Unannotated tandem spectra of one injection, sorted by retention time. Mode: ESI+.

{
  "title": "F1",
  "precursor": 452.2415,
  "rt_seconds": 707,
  "peaks": [[80.051,100.00],[239.150,13.04],[148.077,6.84],[134.069,3.25]]
}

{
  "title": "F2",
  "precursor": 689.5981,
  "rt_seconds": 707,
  "peaks": [[689.595,100.00],[663.576,18.42],[663.603,9.47],[644.581,4.79],[402.352,4.54],[643.605,3.83],[654.598,3.38],[644.620,3.11],[640.590,2.86],[164.092,2.54],[671.621,2.44],[387.334,2.04],[653.548,1.93],[388.342,1.11]]
}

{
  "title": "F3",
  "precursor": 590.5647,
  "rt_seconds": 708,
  "peaks": [[573.287,100.00],[573.405,55.53],[201.117,31.33],[173.087,18.89],[89.063,17.72],[291.236,15.09],[447.261,14.01],[359.215,12.57],[155.072,11.01],[573.258,10.58],[45.038,7.41],[111.044,6.99],[373.170,6.40],[183.099,5.98]]
}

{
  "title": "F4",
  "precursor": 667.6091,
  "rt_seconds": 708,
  "peaks": [[667.607,100.00],[386.342,69.19],[649.649,61.87],[622.628,35.72],[384.324,31.42],[401.354,20.51],[403.370,18.02],[105.070,13.38],[384.406,13.10],[382.388,9.65],[385.424,9.27],[358.300,8.25],[383.400,7.44],[355.293,7.17]]
}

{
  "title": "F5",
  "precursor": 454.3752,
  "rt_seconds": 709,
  "peaks": [[437.340,100.00],[454.377,71.04],[283.181,48.78],[89.059,42.31],[413.257,35.35],[74.098,29.93],[101.059,29.00],[133.082,13.38],[177.112,11.57],[43.021,7.60],[71.083,4.89],[73.063,2.48]]
}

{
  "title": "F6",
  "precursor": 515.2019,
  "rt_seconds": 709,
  "peaks": [[395.175,100.00],[177.117,26.77]]
}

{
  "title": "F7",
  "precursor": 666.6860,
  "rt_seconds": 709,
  "peaks": [[648.644,100.00],[621.629,37.87],[383.405,17.80],[384.403,16.14],[381.384,13.13],[355.366,8.57],[382.383,8.34],[621.590,8.33],[364.350,5.09],[100.113,4.93],[630.639,4.89],[385.325,3.55],[366.377,3.28],[367.376,2.37]]
}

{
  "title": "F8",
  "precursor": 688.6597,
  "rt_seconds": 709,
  "peaks": [[670.610,100.00],[643.594,78.67],[387.341,60.66],[671.628,60.25],[670.652,56.20],[386.338,45.71],[384.412,42.56],[372.321,41.86],[648.629,31.58],[643.621,31.46],[388.351,30.54],[377.346,30.11],[405.382,24.97],[403.371,24.90]]
}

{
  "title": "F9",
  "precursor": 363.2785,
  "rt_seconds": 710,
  "peaks": [[363.276,100.00],[186.126,52.64],[346.155,12.45],[170.093,6.72],[146.092,6.54],[171.106,6.49],[176.144,5.58],[188.143,4.73],[148.109,2.69],[106.063,2.55],[143.075,2.37],[136.111,2.31],[144.078,2.07],[145.085,1.79]]
}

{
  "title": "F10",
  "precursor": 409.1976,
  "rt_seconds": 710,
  "peaks": [[409.203,100.00],[134.071,28.10],[107.052,25.12],[133.064,20.36],[150.030,12.16],[147.077,12.04],[108.053,11.47],[182.089,8.89],[146.069,8.00],[181.094,5.94],[101.060,4.44]]
}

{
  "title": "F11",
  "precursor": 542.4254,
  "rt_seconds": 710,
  "peaks": [[525.384,100.00],[89.062,21.79],[101.061,19.84],[117.092,10.73],[133.086,9.53],[221.139,7.37],[45.035,3.33],[243.236,2.58]]
}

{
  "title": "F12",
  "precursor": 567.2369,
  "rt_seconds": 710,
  "peaks": [[567.237,100.00],[195.036,15.20],[549.539,10.30],[395.163,2.38],[208.205,2.30],[163.079,1.53],[116.973,1.07]]
}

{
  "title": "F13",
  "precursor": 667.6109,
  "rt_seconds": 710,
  "peaks": [[667.612,100.00],[386.338,72.17],[649.650,68.60],[622.635,66.60],[384.324,56.64],[403.371,22.63],[401.353,22.57],[382.388,15.14],[383.393,13.89],[367.376,13.60],[384.412,13.28],[385.409,12.66],[105.069,9.25],[382.373,6.30]]
}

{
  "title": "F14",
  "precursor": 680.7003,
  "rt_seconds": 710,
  "peaks": [[621.625,100.00],[645.628,85.27],[383.411,32.93],[364.359,16.09],[381.383,14.11],[663.472,12.40],[355.381,12.08],[355.362,11.28],[386.334,9.47],[551.329,9.42],[663.444,7.23],[495.252,7.14],[663.616,6.20],[621.678,6.01]]
}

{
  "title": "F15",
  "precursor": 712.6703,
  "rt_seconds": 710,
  "peaks": [[667.607,100.00],[386.338,47.05],[712.675,46.00],[403.369,27.05],[384.329,24.00],[667.672,19.52],[401.368,10.05],[666.670,5.88],[381.391,5.87],[649.651,5.75],[355.300,5.67],[401.345,5.52],[680.553,5.23],[660.503,5.15]]
}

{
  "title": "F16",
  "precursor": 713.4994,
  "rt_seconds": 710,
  "peaks": [[695.646,100.00],[668.617,75.10],[466.461,56.49],[414.375,55.52],[484.476,38.60],[386.342,25.29],[431.405,18.90],[384.324,18.71],[404.369,17.85],[401.354,16.46],[387.347,15.72],[385.330,14.81],[646.631,11.85],[713.492,10.08]]
}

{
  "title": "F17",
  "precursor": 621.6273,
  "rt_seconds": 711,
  "peaks": [[621.626,100.00],[355.371,34.40],[383.391,17.58],[383.407,16.25],[338.346,9.30],[100.112,8.65],[366.379,7.15],[384.400,1.90],[117.141,1.57],[334.232,1.33]]
}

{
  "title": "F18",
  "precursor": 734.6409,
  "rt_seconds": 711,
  "peaks": [[681.584,100.00],[663.575,69.73],[699.605,49.98],[717.632,45.14],[717.590,20.52],[667.613,17.15],[717.358,16.42],[703.603,16.26],[663.607,14.48],[417.345,13.56],[667.592,10.56],[647.658,10.40],[386.347,10.04],[400.318,9.20]]
}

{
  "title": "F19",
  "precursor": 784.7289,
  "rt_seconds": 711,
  "peaks": [[667.607,100.00],[784.740,66.16],[685.626,55.03],[384.323,47.34],[667.633,44.87],[403.378,35.91],[401.345,22.40],[724.625,21.67],[386.345,18.46],[122.096,17.30],[100.113,15.16],[724.600,12.04],[701.611,7.10],[685.654,7.03]]
}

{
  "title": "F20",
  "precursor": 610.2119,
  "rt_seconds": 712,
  "peaks": [[355.071,100.00],[281.054,48.39],[221.087,30.88],[267.002,25.27],[592.574,18.59],[415.037,11.41],[73.048,11.02],[326.969,8.29],[400.981,8.14],[371.100,7.89],[147.071,4.01],[324.329,3.67],[312.339,3.60]]
}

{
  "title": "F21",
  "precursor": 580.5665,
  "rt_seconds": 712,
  "peaks": [[562.551,100.00],[580.565,46.66],[284.294,15.03],[544.550,6.63],[266.285,5.67],[324.331,5.50],[256.260,4.89],[254.286,4.03],[306.310,3.50],[302.308,2.75]]
}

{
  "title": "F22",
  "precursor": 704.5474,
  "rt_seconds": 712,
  "peaks": [[704.544,100.00],[669.617,16.25],[164.093,13.77],[668.607,9.78],[687.636,4.25],[387.341,3.85],[386.331,3.85],[385.332,3.34],[388.350,2.46],[403.359,2.42],[402.358,2.42],[687.609,2.24],[575.502,1.79],[404.367,1.69]]
}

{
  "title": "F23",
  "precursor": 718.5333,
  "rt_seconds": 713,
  "peaks": [[665.595,100.00],[701.616,47.29],[384.326,42.60],[401.352,33.91],[683.605,21.81],[355.299,5.16],[367.300,2.15]]
}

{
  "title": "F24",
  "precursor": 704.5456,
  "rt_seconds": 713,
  "peaks": [[704.544,100.00],[669.617,17.57],[164.093,14.87],[668.607,12.16],[687.634,6.05],[386.335,5.71],[385.329,4.48],[387.340,3.77],[403.360,3.12],[402.355,2.87],[686.618,2.64],[388.345,2.17],[404.370,1.76],[575.507,1.45]]
}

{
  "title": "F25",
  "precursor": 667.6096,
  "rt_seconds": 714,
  "peaks": [[667.617,100.00],[649.651,73.73],[386.341,53.47],[384.324,29.25],[401.356,25.71],[403.364,22.91],[382.387,16.10],[384.406,15.10],[385.406,9.64],[105.070,9.36],[383.390,8.84],[622.626,7.29],[355.305,6.76],[117.072,5.17]]
}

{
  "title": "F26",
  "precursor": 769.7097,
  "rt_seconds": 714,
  "peaks": [[751.703,100.00],[470.428,40.65],[384.327,26.00],[401.350,24.73],[665.584,17.69],[470.448,16.86],[665.613,16.52],[769.708,10.15],[752.715,10.03],[487.455,9.08],[487.478,9.08],[496.440,8.15],[710.679,7.31],[701.630,7.26]]
}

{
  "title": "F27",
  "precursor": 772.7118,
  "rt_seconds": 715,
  "peaks": [[695.641,100.00],[772.714,57.32],[384.324,49.19],[667.594,31.69],[401.363,31.27],[414.378,30.64],[665.586,28.76],[687.636,26.32],[713.656,22.34],[667.629,17.29],[401.347,16.76],[88.114,15.70],[695.682,13.23],[713.622,11.91]]
}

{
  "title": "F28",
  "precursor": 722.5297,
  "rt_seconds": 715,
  "peaks": [[722.526,100.00],[645.634,37.39],[663.460,29.47],[663.655,23.17],[649.650,18.75],[607.390,18.13],[705.484,16.28],[705.439,13.03],[593.492,11.95],[133.086,11.79],[385.334,11.24],[291.233,6.98],[669.625,6.35],[592.550,5.97]]
}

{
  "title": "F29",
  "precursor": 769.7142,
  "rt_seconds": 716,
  "peaks": [[751.700,100.00],[384.324,38.48],[470.434,30.88],[401.352,19.02],[665.594,17.49],[751.656,9.30],[487.459,8.23],[701.625,5.39],[355.298,3.84],[752.698,3.72],[683.610,3.55],[102.126,3.08],[487.492,3.00],[195.001,2.84]]
}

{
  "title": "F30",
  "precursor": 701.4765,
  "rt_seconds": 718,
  "peaks": [[665.596,100.00],[384.326,50.73],[401.353,41.06],[683.608,23.55],[355.300,6.72],[367.299,2.82],[105.071,2.66],[131.086,2.60]]
}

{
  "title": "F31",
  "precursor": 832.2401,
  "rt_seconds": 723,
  "peaks": [[707.599,100.00],[832.238,60.06],[355.067,56.74],[281.051,26.71],[503.103,13.94],[221.082,12.03],[648.653,9.22],[429.092,7.92],[707.546,6.43],[341.011,4.86],[415.022,3.89],[707.646,3.85],[665.577,3.70],[429.076,3.46]]
}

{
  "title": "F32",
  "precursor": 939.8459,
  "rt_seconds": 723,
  "peaks": [[639.577,100.00],[939.854,86.57],[358.308,19.57],[401.348,17.70],[921.831,14.70],[384.325,13.50],[665.594,6.24],[375.324,5.69],[375.340,5.69],[621.554,5.27],[921.889,5.25],[639.626,2.70]]
}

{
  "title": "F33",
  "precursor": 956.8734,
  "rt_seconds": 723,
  "peaks": [[639.577,100.00],[939.844,94.73],[921.827,20.07],[358.319,14.90],[401.353,13.85],[384.334,13.23],[939.797,12.05],[921.865,9.26],[358.299,9.11],[375.325,6.54],[375.342,5.93],[665.614,4.22],[367.295,2.47]]
}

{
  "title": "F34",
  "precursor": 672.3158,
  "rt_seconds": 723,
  "peaks": [[655.606,100.00],[672.317,47.51],[372.324,41.50],[386.342,40.60],[163.074,12.70],[389.351,12.05],[655.499,9.57],[654.617,9.56],[105.071,9.53],[181.085,9.06],[358.315,8.97],[403.373,8.81],[133.065,8.59],[654.565,7.97]]
}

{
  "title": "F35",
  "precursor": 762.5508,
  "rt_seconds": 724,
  "peaks": [[667.605,100.00],[703.617,73.24],[667.566,45.87],[666.606,43.07],[385.333,30.91],[667.639,22.05],[667.583,21.15],[384.323,16.72],[685.600,15.64],[702.623,13.57],[373.193,11.54],[703.658,11.32],[386.332,9.20],[402.359,8.56]]
}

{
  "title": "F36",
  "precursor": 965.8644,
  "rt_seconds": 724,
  "peaks": [[965.871,100.00],[665.592,89.16],[646.630,37.01],[961.846,26.78],[384.327,24.10],[401.355,21.69],[647.632,21.34],[620.625,15.98],[947.853,15.94],[929.876,15.04],[920.879,13.48],[947.879,12.15],[664.647,10.17],[947.922,9.11]]
}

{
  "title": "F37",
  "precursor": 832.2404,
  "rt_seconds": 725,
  "peaks": [[832.243,100.00],[355.071,74.76],[281.052,25.00],[221.084,16.70],[503.106,10.11],[267.001,8.36],[415.037,8.28],[429.089,7.80],[341.020,7.43],[147.066,4.72],[207.032,3.17],[400.987,2.86],[295.099,2.54],[815.207,2.43]]
}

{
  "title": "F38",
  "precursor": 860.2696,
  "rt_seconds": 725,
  "peaks": [[860.266,100.00],[355.078,44.58],[415.031,27.12],[221.083,25.44],[355.062,16.13],[281.046,15.89],[267.002,12.43],[429.093,11.82],[46.069,10.33],[666.674,9.82],[158.155,9.56],[341.022,7.03],[341.037,7.03],[326.960,6.88]]
}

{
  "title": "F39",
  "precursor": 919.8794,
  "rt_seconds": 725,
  "peaks": [[619.606,100.00],[919.877,59.47],[901.887,5.87],[619.658,4.90],[355.364,4.61]]
}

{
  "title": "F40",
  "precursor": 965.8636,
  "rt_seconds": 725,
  "peaks": [[965.862,100.00],[665.583,38.04],[665.614,37.26],[619.623,20.09],[947.882,19.17],[646.631,16.42],[401.360,14.78],[620.611,10.91],[664.648,8.92],[947.830,8.52],[645.636,8.20],[384.339,8.14],[947.923,7.14],[646.664,7.04]]
}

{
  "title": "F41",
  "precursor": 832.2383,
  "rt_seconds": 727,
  "peaks": [[832.236,100.00],[355.069,68.46],[281.050,26.93],[221.084,13.29],[341.016,10.61],[503.105,8.83],[429.087,8.60],[415.037,7.63],[266.998,6.87],[147.066,3.98],[577.122,3.74],[207.032,2.80],[295.101,2.54],[400.984,2.52]]
}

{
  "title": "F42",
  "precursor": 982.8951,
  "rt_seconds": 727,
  "peaks": [[665.594,100.00],[965.858,87.65],[401.354,21.58],[947.865,13.59],[384.323,11.45],[982.902,7.32],[683.613,7.12],[341.020,6.71],[267.003,5.51],[207.029,3.74],[647.634,3.63],[339.016,3.59],[430.098,3.23],[429.089,3.23]]
}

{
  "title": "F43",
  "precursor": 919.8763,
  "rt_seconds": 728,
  "peaks": [[919.872,100.00],[619.613,75.44],[901.861,10.02],[355.371,6.51],[381.384,6.40],[902.780,1.96],[901.925,1.69]]
}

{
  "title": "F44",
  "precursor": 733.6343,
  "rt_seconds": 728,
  "peaks": [[666.602,100.00],[670.615,32.15],[702.621,30.79],[684.602,26.05],[384.328,21.84],[385.328,15.73],[402.351,15.64],[401.349,14.67],[717.323,14.06],[666.655,13.78],[702.590,12.46],[716.617,11.10],[688.625,10.88],[385.345,10.04]]
}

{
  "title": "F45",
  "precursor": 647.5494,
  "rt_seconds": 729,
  "peaks": [[444.418,100.00],[647.554,73.39],[402.370,55.42],[360.326,53.56],[381.385,17.19],[339.245,11.58],[383.416,7.39],[381.310,4.91],[94.067,4.88],[383.388,3.69],[381.284,3.68],[366.368,3.61],[100.113,3.46],[111.045,2.65]]
}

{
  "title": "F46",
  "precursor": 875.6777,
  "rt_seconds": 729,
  "peaks": [[681.647,100.00],[645.625,79.79],[875.668,34.16],[195.036,21.98],[663.628,21.35],[663.649,21.35],[381.382,19.68],[645.684,4.13],[681.602,3.39],[364.363,2.48]]
}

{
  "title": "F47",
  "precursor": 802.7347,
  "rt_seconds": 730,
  "peaks": [[802.728,100.00],[102.128,86.13],[703.629,53.12],[667.614,40.67],[667.594,34.50],[701.624,32.84],[402.359,28.71],[665.595,28.30],[385.335,23.40],[666.629,16.00],[384.318,14.97],[401.355,11.47],[685.606,9.99],[684.603,9.99]]
}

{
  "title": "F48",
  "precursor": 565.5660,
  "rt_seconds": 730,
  "peaks": [[282.277,100.00],[565.561,62.21],[310.309,58.89],[299.308,14.18],[265.246,10.68],[194.110,9.14],[195.029,6.87],[309.333,4.33],[111.114,3.46],[163.076,3.14],[327.326,2.97]]
}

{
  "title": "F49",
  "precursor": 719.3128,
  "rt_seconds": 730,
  "peaks": [[666.602,100.00],[702.622,42.92],[385.330,20.12],[402.356,18.03],[684.613,17.99],[401.352,13.65],[384.327,13.61],[665.590,6.68],[719.318,4.02],[683.597,3.98],[648.586,2.11]]
}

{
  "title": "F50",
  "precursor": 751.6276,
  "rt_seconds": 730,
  "peaks": [[751.637,100.00],[385.330,15.47],[666.600,10.82],[384.316,9.53],[563.520,7.56],[749.234,5.51],[384.335,4.93],[719.617,3.60],[355.292,1.26],[129.070,1.14],[102.131,1.02],[100.110,1.01],[356.298,0.63]]
}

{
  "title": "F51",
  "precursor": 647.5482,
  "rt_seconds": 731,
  "peaks": [[444.420,100.00],[360.322,51.18],[402.373,29.96],[381.382,16.84],[383.395,14.06],[366.375,13.20],[339.251,9.52],[257.137,8.29],[630.466,7.21],[100.114,6.03],[630.430,5.77],[568.588,5.48],[136.112,4.69],[402.349,4.61]]
}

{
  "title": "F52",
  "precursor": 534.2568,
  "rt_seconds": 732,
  "peaks": [[517.222,100.00],[173.079,89.70],[155.075,51.71],[517.252,30.47],[60.084,26.90],[217.115,15.78],[105.074,8.23],[102.128,8.12],[111.044,4.23],[41.040,3.43]]
}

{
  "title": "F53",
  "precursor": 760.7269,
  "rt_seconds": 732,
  "peaks": [[665.597,100.00],[701.617,58.98],[384.326,32.03],[401.353,29.52],[683.608,22.31],[355.301,3.31],[666.599,2.11],[702.623,2.08]]
}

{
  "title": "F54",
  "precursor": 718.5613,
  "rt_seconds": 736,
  "peaks": [[665.595,100.00],[701.617,49.90],[384.325,43.55],[401.352,35.94],[683.604,24.44],[355.299,4.82],[718.557,3.96],[367.297,2.45]]
}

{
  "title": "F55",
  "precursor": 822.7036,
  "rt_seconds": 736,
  "peaks": [[384.322,100.00],[701.616,54.05],[665.604,52.64],[122.097,46.63],[401.352,41.65],[683.609,25.66],[822.702,24.76],[669.598,16.25],[355.297,14.05],[665.573,10.13],[544.514,9.16],[158.153,8.39],[680.434,8.19],[665.651,6.07]]
}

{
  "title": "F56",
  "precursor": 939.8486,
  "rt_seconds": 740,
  "peaks": [[665.598,100.00],[939.837,81.20],[401.351,31.35],[384.326,23.93],[921.832,16.54],[639.584,10.22],[683.605,9.89],[375.332,2.50]]
}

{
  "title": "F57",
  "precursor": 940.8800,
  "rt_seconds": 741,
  "peaks": [[666.600,100.00],[923.847,57.47],[639.582,47.60],[667.618,39.77],[665.588,31.35],[384.327,27.09],[386.343,26.76],[385.329,21.46],[401.347,19.90],[402.353,18.34],[922.852,16.05],[401.363,13.77],[666.570,12.59],[922.828,10.49]]
}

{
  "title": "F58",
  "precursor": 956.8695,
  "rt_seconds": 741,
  "peaks": [[939.843,100.00],[665.593,92.97],[401.355,28.83],[921.842,21.19],[384.328,18.59],[683.606,16.42],[639.581,4.63],[639.605,3.09]]
}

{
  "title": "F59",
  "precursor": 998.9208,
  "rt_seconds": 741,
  "peaks": [[665.595,100.00],[401.350,35.67],[939.849,28.69],[998.913,25.10],[939.879,20.86],[981.863,19.56],[653.587,17.41],[921.846,14.64],[939.817,13.04],[384.328,12.23],[669.628,10.27],[683.587,9.64],[667.614,8.80],[683.622,5.93]]
}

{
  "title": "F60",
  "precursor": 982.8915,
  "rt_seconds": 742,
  "peaks": [[665.603,100.00],[965.857,85.21],[401.355,27.00],[965.899,26.90],[961.825,18.92],[384.330,18.48],[982.877,15.06],[947.840,12.52],[923.853,12.36],[375.344,8.24],[667.604,7.64],[639.570,7.01],[961.793,6.88],[683.626,6.77]]
}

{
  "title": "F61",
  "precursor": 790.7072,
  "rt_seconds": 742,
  "peaks": [[122.096,100.00],[701.613,47.12],[665.588,35.96],[731.660,27.49],[705.581,27.00],[385.323,24.94],[90.097,17.92],[384.344,14.94],[384.328,9.83],[773.384,7.07],[701.594,6.73],[244.822,3.98]]
}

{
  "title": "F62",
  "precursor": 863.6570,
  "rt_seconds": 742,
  "peaks": [[195.034,100.00],[863.658,65.43],[723.590,4.29],[116.966,3.03]]
}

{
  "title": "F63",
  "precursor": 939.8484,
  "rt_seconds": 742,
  "peaks": [[665.588,100.00],[939.836,62.99],[639.588,21.20],[401.346,21.11],[921.844,16.83],[384.322,15.47],[683.616,10.66],[683.573,5.76],[401.369,5.64],[639.564,4.66],[384.341,4.38]]
}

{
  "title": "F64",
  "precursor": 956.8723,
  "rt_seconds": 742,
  "peaks": [[939.837,100.00],[665.600,86.77],[401.353,30.05],[384.326,17.49],[639.582,13.51],[683.602,11.32],[921.826,8.35],[921.853,7.64],[683.621,3.49],[665.553,2.47]]
}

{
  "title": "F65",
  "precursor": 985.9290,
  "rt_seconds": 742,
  "peaks": [[666.598,100.00],[667.602,59.10],[940.858,45.94],[968.881,33.14],[401.359,25.96],[665.596,22.73],[402.353,22.06],[384.329,16.93],[685.624,12.21],[968.848,11.93],[967.862,11.92],[668.617,11.20],[683.594,10.46],[668.589,9.47]]
}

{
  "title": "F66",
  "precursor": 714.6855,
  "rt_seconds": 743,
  "peaks": [[386.337,100.00],[669.625,81.88],[403.365,41.16],[714.678,39.23],[105.069,8.80],[670.631,4.54],[696.655,3.67],[697.670,3.52],[414.374,2.60],[122.097,2.23]]
}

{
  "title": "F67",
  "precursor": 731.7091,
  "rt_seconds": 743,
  "peaks": [[668.615,100.00],[686.628,35.50],[386.342,32.35],[387.343,20.95],[696.647,16.36],[384.325,13.98],[402.357,13.62],[385.329,13.50],[403.364,11.95],[401.351,11.75],[404.369,10.75],[731.709,6.99],[667.594,4.01],[667.623,3.79]]
}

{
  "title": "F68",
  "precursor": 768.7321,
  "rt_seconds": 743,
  "peaks": [[768.728,100.00],[386.342,61.96],[669.624,55.91],[403.368,27.17],[100.113,16.71],[669.660,7.41],[645.612,5.82],[668.597,3.95],[708.620,3.05],[681.656,2.99],[669.591,2.96],[105.070,1.37],[122.100,1.27]]
}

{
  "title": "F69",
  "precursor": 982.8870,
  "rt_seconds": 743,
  "peaks": [[665.593,100.00],[965.852,86.67],[683.603,21.26],[384.326,19.62],[401.360,16.64],[965.926,12.96],[947.819,12.84],[947.871,8.99],[667.615,8.62],[923.870,7.60],[386.332,7.38],[401.343,6.68],[639.574,5.27],[683.627,3.27]]
}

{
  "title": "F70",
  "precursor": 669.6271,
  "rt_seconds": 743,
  "peaks": [[386.339,100.00],[669.623,61.47],[403.366,33.69],[105.069,14.10]]
}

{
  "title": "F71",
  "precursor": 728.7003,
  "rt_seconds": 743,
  "peaks": [[669.627,100.00],[386.342,79.49],[728.698,64.55],[403.368,35.72],[691.604,9.59],[105.070,4.11],[665.602,3.99],[647.629,3.08],[691.643,3.04],[665.642,2.75],[401.354,2.68],[683.657,2.27]]
}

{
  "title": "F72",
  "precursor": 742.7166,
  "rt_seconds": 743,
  "peaks": [[742.721,100.00],[74.098,31.52],[386.343,29.27],[647.632,10.70],[669.627,9.74],[665.635,7.86],[403.364,7.56],[683.638,7.50],[665.588,4.16],[401.361,3.41],[697.670,2.60],[414.373,2.37],[683.669,2.34],[665.609,2.31]]
}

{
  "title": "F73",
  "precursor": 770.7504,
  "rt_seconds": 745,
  "peaks": [[386.339,100.00],[102.128,62.50],[770.744,26.59],[669.631,21.68],[403.371,14.43],[671.646,9.31],[666.606,9.27],[122.104,7.93],[105.071,6.75],[497.391,5.34],[102.089,2.42],[100.112,2.40]]
}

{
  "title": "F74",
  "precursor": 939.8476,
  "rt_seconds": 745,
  "peaks": [[665.590,100.00],[939.842,67.53],[384.329,34.52],[401.347,33.86],[921.845,20.15],[683.620,5.79],[375.341,5.72],[384.302,4.34],[355.294,4.17]]
}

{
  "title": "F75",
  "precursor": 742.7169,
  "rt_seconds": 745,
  "peaks": [[742.716,100.00],[74.098,32.98],[647.641,15.37],[403.368,10.11],[386.337,9.14],[665.639,8.73],[683.660,7.17],[669.641,6.39],[384.323,5.56],[665.602,5.19],[646.607,5.12],[683.633,3.59],[383.401,3.23],[697.679,2.90]]
}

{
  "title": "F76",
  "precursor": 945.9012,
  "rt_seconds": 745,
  "peaks": [[645.624,100.00],[945.900,68.95],[381.387,19.24],[663.643,16.24],[650.676,12.06],[649.689,8.03],[927.877,4.80]]
}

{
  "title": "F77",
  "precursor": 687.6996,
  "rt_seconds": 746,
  "peaks": [[670.630,100.00],[387.345,57.47],[386.342,41.28],[404.372,21.94],[403.367,15.78],[669.617,9.85],[105.070,7.14],[388.348,2.07],[671.633,2.06]]
}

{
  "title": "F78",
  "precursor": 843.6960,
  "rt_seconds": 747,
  "peaks": [[649.659,100.00],[195.036,31.25],[383.398,9.95],[723.578,6.92],[723.604,6.35],[366.367,3.92],[617.497,3.24],[723.634,2.84],[707.611,2.64],[116.968,2.24],[158.152,2.19]]
}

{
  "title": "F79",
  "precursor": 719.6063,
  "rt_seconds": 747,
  "peaks": [[666.600,100.00],[702.619,51.56],[385.329,24.61],[402.354,22.30],[684.607,19.92],[384.326,14.09],[401.355,9.25],[719.603,4.66],[665.596,3.25],[356.303,2.40]]
}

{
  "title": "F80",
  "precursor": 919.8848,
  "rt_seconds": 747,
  "peaks": [[645.624,100.00],[919.888,93.26],[381.390,20.40],[663.648,17.05],[901.846,11.55],[901.875,9.71],[364.357,8.23],[619.625,8.04],[663.614,5.95],[645.594,5.47],[386.364,3.63],[100.112,2.46],[386.339,2.42],[649.637,2.35]]
}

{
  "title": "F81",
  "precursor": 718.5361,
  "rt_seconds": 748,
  "peaks": [[665.595,100.00],[701.617,51.17],[384.325,40.21],[401.351,33.50],[683.602,23.43],[355.301,4.70]]
}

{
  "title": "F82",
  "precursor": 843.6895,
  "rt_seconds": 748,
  "peaks": [[649.657,100.00],[384.325,48.71],[195.037,32.89],[665.582,21.66],[355.303,16.61],[401.341,12.61],[723.589,11.29],[383.390,5.75],[269.191,4.13],[367.291,4.02],[366.378,4.02],[401.369,3.78],[723.564,3.39],[396.183,3.34]]
}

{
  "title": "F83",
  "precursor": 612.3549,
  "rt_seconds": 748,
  "peaks": [[357.070,100.00],[355.071,56.33],[356.074,41.24],[163.074,35.13],[145.067,34.69],[356.054,30.43],[133.064,23.91],[267.999,22.63],[266.998,22.59],[107.047,21.45],[281.042,19.31],[181.086,18.61],[251.099,18.25],[147.080,13.93]]
}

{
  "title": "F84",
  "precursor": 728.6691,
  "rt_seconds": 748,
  "peaks": [[669.630,100.00],[386.342,97.36],[403.367,37.67],[728.676,26.83],[105.070,8.94],[384.333,6.82],[665.600,6.27],[647.623,6.21],[401.353,5.37],[647.648,5.08],[665.648,4.58],[646.620,4.51],[683.656,4.35],[683.590,4.12]]
}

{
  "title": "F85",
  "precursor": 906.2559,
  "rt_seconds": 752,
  "peaks": [[906.256,100.00],[429.087,45.80],[355.069,33.15],[341.017,15.83],[281.049,11.25],[221.083,10.71],[415.044,5.70],[889.239,4.01],[207.034,3.77],[503.108,3.66],[295.099,2.86],[147.065,2.64],[400.986,2.37],[267.000,2.20]]
}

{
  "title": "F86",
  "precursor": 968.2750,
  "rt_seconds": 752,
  "peaks": [[80.051,100.00],[667.609,73.19],[951.893,38.99],[401.351,27.08],[950.838,25.54],[668.629,21.41],[665.609,20.24],[341.014,19.31],[666.560,18.01],[384.331,15.38],[666.614,14.62],[402.356,13.99],[386.334,13.71],[403.380,12.26]]
}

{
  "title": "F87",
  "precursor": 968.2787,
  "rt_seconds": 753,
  "peaks": [[80.050,100.00],[668.618,48.78],[667.615,47.83],[951.896,32.32],[705.642,28.76],[401.351,23.10],[384.331,20.54],[665.610,19.82],[968.292,16.31],[403.364,16.14],[950.905,12.93],[386.331,11.67],[705.605,11.13],[950.891,9.69]]
}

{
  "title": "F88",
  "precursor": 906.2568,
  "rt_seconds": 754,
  "peaks": [[906.254,100.00],[429.088,43.70],[355.069,35.01],[341.017,17.36],[281.051,12.79],[221.083,10.12],[503.106,3.52],[207.031,3.41],[266.998,3.16],[415.038,3.10],[295.103,2.84],[147.065,2.74],[400.983,2.06],[889.229,1.71]]
}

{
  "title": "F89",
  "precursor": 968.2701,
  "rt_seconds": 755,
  "peaks": [[668.613,100.00],[667.611,89.75],[80.051,37.57],[401.351,25.24],[386.341,24.24],[950.878,17.93],[384.329,17.76],[403.367,17.64],[666.588,10.10],[387.341,9.33],[949.851,8.85],[404.368,8.71],[665.614,7.87],[950.841,6.53]]
}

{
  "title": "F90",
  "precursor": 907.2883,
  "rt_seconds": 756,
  "peaks": [[429.086,100.00],[430.086,78.13],[355.071,74.46],[356.070,48.49],[341.018,41.63],[281.050,30.95],[342.018,28.08],[221.085,23.73],[282.053,16.89],[222.084,11.72],[207.031,9.21],[267.001,8.74],[295.110,8.08],[400.982,7.14]]
}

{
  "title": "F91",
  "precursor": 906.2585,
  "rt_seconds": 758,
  "peaks": [[906.261,100.00],[429.088,62.89],[355.072,44.17],[341.019,31.32],[221.084,15.08],[415.039,13.73],[281.049,13.65],[207.032,9.58],[724.630,7.18],[295.108,6.59],[503.101,5.24],[73.047,3.85],[489.053,3.74],[147.064,3.03]]
}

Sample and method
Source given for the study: unidentified soil organisms
Instrument: TripleTOF 5600
Material: soil
Method: positive mode, TripleTOF 5600
Study: Nitrogen deposition soil samples
Accession: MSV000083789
